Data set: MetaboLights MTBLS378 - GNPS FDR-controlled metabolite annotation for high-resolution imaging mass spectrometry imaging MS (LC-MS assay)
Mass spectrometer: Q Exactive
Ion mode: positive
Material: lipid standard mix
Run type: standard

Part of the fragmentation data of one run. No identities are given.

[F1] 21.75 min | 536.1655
m/z	149.0455	167.0554	221.0861	223.0644	239.0954	281.0515	297.0828	299.0621	359.0281	415.0367	503.1075	519.1395
RelativeIntensity	72	176	21	50	72	134	22	999	130	280	220	29

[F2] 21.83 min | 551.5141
m/z	116.8770	149.0606	151.1906	239.0948	264.2688	288.0197	370.1225	439.2045	444.0032	488.3514	495.2657
RelativeIntensity	38	62	40	68	214	40	72	147	54	201	999

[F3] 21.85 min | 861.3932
m/z	184.0745	334.9621	336.2361	498.1308	723.7277	745.4786	767.4578	825.4191
RelativeIntensity	220	43	50	47	82	472	999	312

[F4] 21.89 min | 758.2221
m/z	58.0660	65.0263	72.9560	149.0450	167.0559	172.1683	184.0736	221.0844	225.0434	239.0952	281.0526	299.0617	350.4344	355.0704	359.0284	415.0372	429.0896	503.1111
RelativeIntensity	62	30	89	68	86	37	164	57	46	304	193	999	40	352	277	229	340	320

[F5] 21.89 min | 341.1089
m/z	50.7203	71.4539	77.6480	99.8944	130.1247	131.5518
RelativeIntensity	96	999	110	114	98	103

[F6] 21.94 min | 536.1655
m/z	149.0456	167.0559	223.0636	239.0955	281.0520	299.0620	359.0269	415.0373	503.1082
RelativeIntensity	76	143	26	73	146	999	120	312	239

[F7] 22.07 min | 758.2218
m/z	58.0661	71.0521	149.0450	167.0559	184.0737	221.0835	239.0957	264.2691	281.0515	295.1068	299.0624	355.0698	359.0292	415.0358	429.0889	503.1077	723.7931
RelativeIntensity	75	454	50	134	71	37	152	43	134	39	999	246	212	213	348	295	63

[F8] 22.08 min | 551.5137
m/z	62.0680	149.0597	204.7869	216.9684	239.0943	252.9698	264.2701	277.2428	296.1059	362.0004	390.3742	408.3827	422.3620	439.2045	488.3510	495.2664	551.5059
RelativeIntensity	32	72	38	45	52	37	162	40	50	45	49	163	56	193	269	999	348

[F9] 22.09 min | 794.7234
m/z	70.9618	85.0769	95.0998	131.0824	143.9042	168.1039	176.8318	184.0738	199.8559	631.3510	723.9216
RelativeIntensity	999	448	60	66	63	63	76	151	68	79	83

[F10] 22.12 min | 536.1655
m/z	149.0452	167.0556	223.0645	239.0955	281.0518	299.0620	344.9765	359.0291	415.0367	503.1079	519.1385
RelativeIntensity	72	108	21	77	170	999	23	122	288	219	29

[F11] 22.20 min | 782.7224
m/z	70.9886	70.9927	184.0735	293.7544	321.2097	652.9126	723.8174
RelativeIntensity	110	353	999	38	37	34	58

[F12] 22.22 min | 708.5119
m/z	184.0734	551.3281	607.3916	663.4543	690.7031
RelativeIntensity	102	237	792	999	22

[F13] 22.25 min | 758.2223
m/z	58.0660	167.0557	184.0738	221.0854	225.0444	239.0955	281.0519	295.1029	299.0618	299.0932	331.6588	348.6625	355.0694	359.0292	415.0372	429.0870	503.1075	723.8826
RelativeIntensity	86	84	89	49	63	202	159	50	999	59	52	47	295	335	301	465	376	63

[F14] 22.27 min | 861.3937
m/z	74.0490	104.1066	157.0464	184.0743	270.9472	335.9092	490.8293	714.3734	745.4799	767.4590	825.4110
RelativeIntensity	42	45	48	276	53	64	50	51	471	999	305

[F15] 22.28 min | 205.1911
m/z	70.9647	70.9681	87.0447	149.0233	152.0945	205.1919
RelativeIntensity	131	983	999	517	62	314

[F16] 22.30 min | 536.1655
m/z	149.0456	167.0555	223.0643	239.0955	281.0507	297.0811	299.0620	359.0274	415.0382	503.1075
RelativeIntensity	81	127	51	46	144	27	999	116	313	215

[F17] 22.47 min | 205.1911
m/z	57.0707	70.9707	87.0447	87.9370	136.9531	141.1037	149.0234	168.9177	205.1929
RelativeIntensity	75	739	999	58	54	47	540	72	314

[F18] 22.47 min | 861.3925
m/z	70.9597	85.9850	184.0735	199.0675	217.7821	601.0255	723.8339	745.4760	767.4578	825.4197
RelativeIntensity	668	41	333	56	47	48	75	426	999	402

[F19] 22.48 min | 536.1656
m/z	149.0455	167.0560	223.0637	239.0959	281.0511	299.0622	359.0281	415.0380	503.1081	519.1396
RelativeIntensity	74	146	23	79	138	999	125	323	248	59

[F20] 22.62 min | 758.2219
m/z	58.0661	91.0580	149.0444	167.0563	184.0745	221.0844	239.0965	281.0526	299.0615	330.9342	355.0696	359.0276	371.6880	415.0348	429.0894	503.1081	723.7736	726.0856
RelativeIntensity	68	54	53	176	60	85	261	214	999	46	291	291	45	323	412	340	81	52

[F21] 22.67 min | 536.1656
m/z	149.0454	167.0555	221.0852	223.0645	239.0938	281.0508	299.0620	359.0300	415.0380	503.1094	519.1443
RelativeIntensity	67	130	26	54	92	173	999	120	343	256	28

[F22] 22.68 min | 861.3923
m/z	71.0861	86.9527	101.9396	140.0519	184.0741	249.8774	350.9842	460.1232	745.4782	766.1733	767.4580	825.4175
RelativeIntensity	47	38	37	36	279	56	48	53	397	58	999	407

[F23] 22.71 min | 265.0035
m/z	107.0754	241.9877	256.0033	265.0035
RelativeIntensity	55	206	774	999

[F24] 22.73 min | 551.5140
m/z	103.0712	107.0499	131.8716	149.0602	150.0640	223.9230	264.2707	277.0242	282.8810	310.3150	310.3606	390.3747	408.3826	422.3626	439.2072	488.3488	495.2663
RelativeIntensity	35	61	35	62	57	48	168	36	44	47	39	58	70	80	46	238	999

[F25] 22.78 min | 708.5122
m/z	184.0736	495.2659	551.3293	607.3915	663.4540
RelativeIntensity	142	33	190	650	999

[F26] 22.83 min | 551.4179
m/z	62.8941	69.9614	71.0148	107.0501	129.0431	142.9483	149.0612	150.0632	236.7934	250.0671	264.2690	390.3745	408.3803	422.3631	439.2037	488.3492	495.2671
RelativeIntensity	38	40	575	41	46	59	63	66	49	46	200	109	70	68	256	341	999

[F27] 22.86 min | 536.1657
m/z	149.0455	167.0553	223.0639	239.0954	281.0518	299.0622	359.0285	415.0370	503.1080	519.1445
RelativeIntensity	75	132	26	77	163	999	120	361	262	49

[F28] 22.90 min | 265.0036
m/z	124.8661	223.9802	241.9884	256.0034	265.0037
RelativeIntensity	55	63	294	803	999

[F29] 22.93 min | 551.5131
m/z	108.0530	149.0597	222.7831	239.0956	264.2708	408.3817	421.3569	422.3627	428.8754	439.2068	488.3504	495.2664
RelativeIntensity	51	61	49	172	68	93	74	107	53	198	262	999

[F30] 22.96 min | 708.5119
m/z	184.0737	253.8235	271.2259	274.1660	305.3812	383.2407	551.3301	604.1647	607.3909	663.4538	663.5648
RelativeIntensity	129	22	26	24	21	21	255	29	870	999	33

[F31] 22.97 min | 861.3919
m/z	63.0729	184.0743	684.4898	745.4753	767.4590	825.4084
RelativeIntensity	32	98	49	380	999	277

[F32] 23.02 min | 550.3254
m/z	72.8825	107.0497	108.0533	142.9483	149.0600	150.0636	151.0662	167.0707	168.0733	169.0764	221.0850	239.0952	295.1067	331.6773	369.1227	420.3573	421.3577	550.3250
RelativeIntensity	68	241	111	38	391	223	74	231	137	33	34	85	71	20	31	131	250	999

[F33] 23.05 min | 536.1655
m/z	72.0181	149.0453	167.0555	221.0849	223.0642	239.0960	281.0516	299.0620	344.9794	359.0291	415.0370	503.1078	519.1382
RelativeIntensity	67	74	122	28	62	85	137	999	24	109	301	238	24

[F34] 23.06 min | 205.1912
m/z	83.9249	87.0447	149.0235	152.8350	205.1921
RelativeIntensity	56	999	776	67	375

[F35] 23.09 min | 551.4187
m/z	149.0599	150.0630	167.0699	239.0963	240.0939	264.2698	306.1774	390.3757	422.3654	439.2055	463.6685	483.5652	488.3476	495.2666	523.6641
RelativeIntensity	67	45	42	61	36	66	55	45	49	187	44	46	214	999	40

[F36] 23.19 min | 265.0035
m/z	119.0124	241.9886	256.0027	265.0038
RelativeIntensity	47	189	670	999

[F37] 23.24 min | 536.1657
m/z	72.0203	149.0447	167.0557	221.0854	239.0948	281.0508	299.0618	359.0290	415.0366	503.1080
RelativeIntensity	52	83	136	25	100	127	999	102	285	225

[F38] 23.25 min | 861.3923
m/z	184.0737	195.8192	197.8526	277.9615	684.8614	745.4783	767.4587	825.4151
RelativeIntensity	189	39	40	42	43	410	999	282

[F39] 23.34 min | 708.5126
m/z	57.9530	184.0742	328.3372	358.3792	488.0975	551.3292	607.2991	607.3914	663.4553
RelativeIntensity	22	137	22	20	24	191	38	811	999

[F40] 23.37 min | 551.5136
m/z	99.9667	107.0493	108.0534	136.9314	149.0598	150.0637	151.0656	239.0953	240.0957	264.2695	383.1410	421.3569	422.3593	439.2042	488.3500	495.2666	540.6894
RelativeIntensity	34	43	44	53	55	95	48	59	60	106	48	56	80	95	217	999	49

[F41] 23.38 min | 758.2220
m/z	58.0660	71.0443	71.0484	149.0449	167.0556	184.0744	221.0848	225.0427	239.0957	281.0507	299.0620	355.0699	359.0295	415.0383	429.0885	503.1099	549.2784	672.8973
RelativeIntensity	103	105	514	77	69	93	56	57	262	106	999	384	299	307	495	347	51	67

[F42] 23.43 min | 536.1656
m/z	72.0188	149.0456	167.0556	221.0856	223.0647	239.0956	281.0515	299.0620	359.0287	415.0378	503.1084
RelativeIntensity	70	75	140	22	23	60	164	999	114	305	236

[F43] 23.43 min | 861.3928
m/z	71.0346	90.8866	92.9629	184.0740	231.9229	537.2686	723.8645	745.4760	767.4569	825.4202
RelativeIntensity	505	35	38	184	48	45	74	432	999	364

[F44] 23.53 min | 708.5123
m/z	184.0730	283.0883	442.4125	451.2244	495.2630	551.3301	582.0235	607.3918	663.3483	663.4552
RelativeIntensity	139	20	22	21	31	214	28	762	34	999

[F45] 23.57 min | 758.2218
m/z	58.0660	102.9861	137.0531	152.0691	184.0746	212.1846	239.0959	281.0522	295.1064	299.0618	355.0696	359.0293	415.0379	429.0895	503.1074	529.6391	676.6562	723.7983
RelativeIntensity	87	51	52	46	72	49	257	195	58	999	425	375	302	385	303	54	55	85

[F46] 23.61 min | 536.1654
m/z	149.0453	167.0559	223.0646	239.0961	281.0520	297.0828	299.0619	359.0282	415.0365	503.1073	519.1391
RelativeIntensity	94	85	67	68	160	23	999	122	284	255	23

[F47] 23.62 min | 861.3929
m/z	71.0283	184.0734	221.0201	618.1027	649.9607	745.4762	767.4592	825.4149
RelativeIntensity	543	165	42	46	46	551	999	467

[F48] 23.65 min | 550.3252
m/z	107.0496	108.0528	142.9485	149.0599	150.0632	151.0662	167.0703	168.0741	169.0756	203.8297	221.0835	239.0963	295.1039	369.1224	420.3552	421.3601	477.4137	550.3246
RelativeIntensity	203	105	62	311	248	57	185	110	25	16	42	130	31	51	118	214	19	999

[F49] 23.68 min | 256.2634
m/z	60.0454	76.9549	92.1188	98.1215	115.8762	154.0945	159.9617	174.0647	227.2601	233.2343	239.1497	256.2642
RelativeIntensity	91	62	66	63	58	68	78	75	71	71	109	999

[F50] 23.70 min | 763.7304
m/z	69.0378	71.0141	71.0185	112.8916	184.0736	190.8262	221.9149	400.0240	634.1088	723.8168	763.7302
RelativeIntensity	32	242	251	34	56	39	36	47	42	57	999

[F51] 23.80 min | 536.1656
m/z	72.0264	149.0455	167.0555	221.0849	223.0636	239.0954	281.0506	297.0833	299.0621	359.0286	415.0374	503.1080	519.1396
RelativeIntensity	41	64	145	45	48	88	116	45	999	102	246	237	45

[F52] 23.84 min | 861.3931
m/z	80.0801	184.0742	428.3690	496.4954	745.4772	767.4588	825.4157
RelativeIntensity	34	262	42	51	513	999	343

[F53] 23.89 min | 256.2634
m/z	60.0455	71.0118	71.0161	96.9624	101.9903	239.1489	256.2626
RelativeIntensity	92	719	178	65	69	106	999

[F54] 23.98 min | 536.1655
m/z	149.0453	167.0558	223.0643	239.0958	281.0506	297.0834	299.0620	359.0276	415.0372	503.1073	519.1382
RelativeIntensity	81	124	29	68	110	24	999	120	295	254	21

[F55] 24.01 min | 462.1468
m/z	70.9802	345.3186	359.0288	429.0863	456.3633
RelativeIntensity	999	64	133	123	89

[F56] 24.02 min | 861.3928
m/z	175.8241	184.0740	249.7969	284.2534	417.7711	480.1898	635.8549	723.6243	745.4765	746.9036	767.4595	789.5020	825.4194
RelativeIntensity	31	173	31	36	46	37	36	61	539	43	999	40	384

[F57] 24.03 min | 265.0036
m/z	70.9897	135.8646	139.0137	223.9799	241.9889	256.0030	256.0246	265.0035
RelativeIntensity	736	45	47	61	269	761	54	999

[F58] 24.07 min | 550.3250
m/z	72.8884	107.0499	108.0533	142.9487	149.0600	150.0629	151.0658	167.0705	168.0744	169.0760	239.0957	295.1036	369.1238	395.9521	420.3578	421.3584	501.8573	550.3245
RelativeIntensity	48	154	63	74	351	175	60	120	107	21	90	57	60	19	110	202	20	999

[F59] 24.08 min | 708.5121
m/z	78.9045	110.8475	117.8358	184.0741	347.7814	352.9254	406.4160	551.3273	607.3914	663.4539
RelativeIntensity	20	22	22	121	25	23	26	218	726	999

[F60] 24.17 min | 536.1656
m/z	72.0264	149.0455	167.0551	223.0649	239.0960	281.0517	299.0621	359.0286	415.0374	503.1066	519.1432
RelativeIntensity	75	88	117	73	78	142	999	124	349	232	25
